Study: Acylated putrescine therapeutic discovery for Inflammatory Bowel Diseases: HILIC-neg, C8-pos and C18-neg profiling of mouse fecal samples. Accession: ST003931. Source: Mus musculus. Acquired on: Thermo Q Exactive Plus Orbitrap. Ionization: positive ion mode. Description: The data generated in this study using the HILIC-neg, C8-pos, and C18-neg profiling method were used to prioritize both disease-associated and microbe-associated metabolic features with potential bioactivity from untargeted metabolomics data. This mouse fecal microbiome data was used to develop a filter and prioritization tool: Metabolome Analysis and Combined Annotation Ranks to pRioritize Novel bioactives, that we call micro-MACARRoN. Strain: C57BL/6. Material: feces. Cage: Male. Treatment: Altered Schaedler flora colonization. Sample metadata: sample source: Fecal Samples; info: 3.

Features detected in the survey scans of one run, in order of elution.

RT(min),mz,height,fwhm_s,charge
3.75,399.321,4.7e5,3,1
3.75,319.190,3.2e5,3,-
3.76,560.262,1.3e6,3,1
3.76,462.266,1.1e6,3,1
3.76,510.257,1.0e6,4,-
3.76,317.172,9.9e5,5,1
3.76,384.274,6.8e5,17,1
3.76,554.245,5.2e5,3,1
3.76,690.462,5.1e5,3,1
3.76,474.295,4.3e5,3,1
3.76,311.184,3.7e5,7,-
3.76,1097.534,3.2e5,2,1
3.76,332.148,2.8e5,3,-
3.76,253.142,2.7e5,4,-
3.76,622.232,2.5e5,3,-
3.76,355.208,2.4e5,3,-
3.76,405.308,2.3e5,4,-
3.76,569.333,8.0e5,3,1
3.76,398.274,3.1e5,4,-
3.76,283.189,2.4e5,7,-
3.76,388.305,2.3e5,6,-
3.77,315.122,4.5e5,3,1
3.77,376.261,3.0e5,2,2
3.77,489.319,2.6e5,12,-
3.77,332.279,2.4e5,3,-
3.77,414.321,1.3e6,3,1
3.77,397.305,4.3e5,7,1
3.77,227.200,4.3e5,6,-
3.77,616.175,3.6e5,3,1
3.77,511.260,3.2e5,4,-
3.77,263.125,2.3e5,5,-
3.78,380.225,3.5e5,3,-
3.78,309.204,3.0e5,17,-
3.78,514.291,2.9e5,6,-
3.78,359.326,6.5e5,3,1
3.78,323.221,3.3e5,3,1
3.78,282.171,3.2e5,2,-
3.78,570.383,2.9e5,3,1
3.79,243.214,5.1e5,4,-
3.79,563.336,2.8e5,2,1
3.79,254.211,1.1e6,5,-
3.79,371.240,4.3e5,3,1
3.79,374.199,4.0e5,3,-
3.79,295.190,3.4e5,5,-
3.79,906.495,3.3e5,3,1
3.79,242.283,2.7e5,3,-
3.79,342.263,1.2e6,4,1
3.79,366.263,8.1e5,3,1
3.79,408.310,8.0e5,3,1
3.79,506.277,7.8e5,3,1
3.79,332.289,7.0e5,3,1
3.79,243.158,4.7e5,6,-
3.79,531.329,3.9e5,6,1
3.79,285.205,3.3e5,11,-
3.80,253.179,5.9e5,6,-
3.80,555.281,2.6e5,5,-
3.80,237.184,3.3e5,15,-
3.80,225.148,3.0e5,7,-
3.81,544.293,8.1e5,3,1
3.81,289.179,3.1e5,5,-
3.81,482.329,2.6e5,3,1
3.82,227.163,3.4e5,10,-
3.82,318.300,3.3e5,3,-
3.82,363.300,8.3e5,3,1
3.82,442.315,4.2e5,3,1
3.82,256.299,3.5e5,3,-
3.82,257.230,2.5e5,5,-
3.83,466.352,5.0e5,4,1
3.83,564.319,1.2e6,3,1
3.83,551.322,6.3e5,3,1
3.83,454.315,5.4e5,3,-
3.83,577.355,4.0e5,3,-
3.83,490.373,3.0e5,2,-
3.84,660.451,1.0e6,3,1
3.84,471.308,3.1e5,12,1
3.84,704.477,5.9e5,3,1
3.84,365.315,4.6e5,3,1
3.84,603.316,3.1e5,4,1
3.84,409.255,2.8e5,6,-
3.84,548.324,2.7e5,3,-
3.85,373.273,1.3e6,6,1
3.85,355.262,5.3e5,3,1
3.85,347.305,3.3e5,2,-
3.85,268.226,2.7e5,7,-
3.85,405.282,5.2e5,3,2
3.85,383.268,4.3e5,3,-
3.85,644.358,3.7e5,3,1
3.85,748.503,2.7e5,3,1
3.86,272.221,8.6e5,3,1
3.86,427.295,4.0e5,3,2
3.86,269.211,2.7e5,25,-
3.86,385.341,1.2e6,3,1
3.86,550.340,8.1e5,5,1
3.86,416.336,6.9e5,3,1
3.86,440.336,3.4e5,7,-
3.86,312.193,3.0e5,4,-
3.87,243.195,6.8e5,3,1
3.87,407.323,3.1e5,4,1
3.87,305.279,3.1e5,3,-
3.87,563.321,4.4e5,4,-
3.87,225.184,2.5e5,21,-
3.87,444.295,5.8e5,4,1
3.88,310.234,7.3e5,3,1
3.88,231.251,5.4e5,6,-
3.88,256.263,3.7e5,10,1
3.88,256.226,1.3e6,9,-
3.88,327.077,9.2e5,5,1
3.88,410.289,8.3e5,4,1
3.88,372.346,5.1e5,7,1
3.88,511.303,4.7e5,8,-
3.88,473.325,3.2e5,4,-
3.89,301.284,3.1e5,3,-
3.89,315.252,1.4e6,3,1
3.89,526.246,4.3e5,3,1
3.89,579.316,4.1e5,4,1
3.89,346.294,3.3e5,3,-
3.90,357.239,5.4e5,3,1
3.90,352.284,2.6e5,3,-
3.90,261.221,2.4e5,3,-
3.90,272.258,1.2e6,3,1
3.90,403.292,6.5e5,6,1
3.90,425.336,4.3e5,3,1
3.91,294.205,1.1e6,5,1
3.91,689.345,2.4e5,3,1
3.91,356.278,7.0e5,3,-
3.91,517.329,5.1e5,2,1
3.91,444.331,4.7e5,2,1
3.91,674.467,1.2e6,3,1
3.91,445.917,4.2e5,4,-
3.91,270.206,4.1e5,7,1
3.92,452.869,1.3e6,4,1
3.92,434.881,8.2e5,5,1
3.92,450.872,7.1e5,5,1
3.92,428.890,1.4e6,5,1
3.92,447.914,7.9e5,4,1
3.92,718.493,7.3e5,3,1
3.92,390.276,5.8e5,3,2
3.92,451.908,2.4e5,4,-
3.93,434.302,7.3e5,3,2
3.93,387.192,4.2e5,3,1
3.93,269.172,3.2e5,7,-
3.93,270.242,2.7e5,7,-
3.93,409.174,2.6e5,3,-
3.93,478.329,2.5e5,3,2
3.93,234.161,2.4e5,5,-
3.93,412.290,7.1e5,3,2
3.93,240.231,3.1e5,6,-
3.93,762.519,3.0e5,3,-
3.94,365.277,1.2e6,6,1
3.94,313.237,3.9e5,14,1
3.94,575.324,3.3e5,3,1
3.95,483.307,5.8e5,6,1
3.95,461.929,3.2e5,4,-
3.95,702.406,3.1e5,3,-
3.95,456.863,4.0e5,5,-
3.95,257.174,2.6e5,6,-
3.96,587.285,3.4e5,5,1
3.98,439.352,6.7e5,3,1
3.98,387.357,3.5e5,3,1
3.98,392.277,2.8e5,3,1
3.98,454.371,2.5e5,5,-
3.98,343.153,3.6e5,5,1
3.99,408.394,4.0e5,3,1
3.99,515.370,2.3e5,4,1
3.99,235.169,1.3e6,5,1
3.99,295.226,7.7e5,11,-
4.00,946.527,1.4e6,3,1
4.00,327.252,7.4e5,4,1
4.00,412.305,3.8e5,6,-
4.00,525.306,3.2e5,3,1
4.00,362.289,2.8e5,5,-
4.00,419.298,9.5e5,3,2
4.00,463.324,8.9e5,3,2
4.00,732.509,8.1e5,3,1
4.00,330.263,7.4e5,5,1
4.00,517.349,5.7e5,8,-
4.00,399.271,3.9e5,8,1
4.00,776.535,3.6e5,3,1
4.00,493.280,2.7e5,3,-
4.00,388.771,2.4e5,3,2
4.01,367.245,1.2e6,5,1
4.01,410.323,1.0e6,8,1
4.01,402.230,9.4e5,3,1
4.01,441.311,9.1e5,3,2
4.01,335.218,8.7e5,7,-
4.01,238.143,8.5e5,4,1
4.01,397.284,7.8e5,3,2
4.01,388.341,7.3e5,11,1
4.01,485.337,6.3e5,3,2
4.01,331.187,3.3e5,5,1
4.01,358.294,3.2e5,5,1
4.01,345.263,2.7e5,4,-
4.01,820.561,2.3e5,3,1
4.01,375.271,2.3e5,3,2
4.01,221.117,1.4e6,4,1
4.01,357.278,9.2e5,3,1
4.01,458.347,4.8e5,3,1
4.01,291.195,3.1e5,5,-
4.01,308.220,2.9e5,6,1
4.02,507.350,3.6e5,3,2
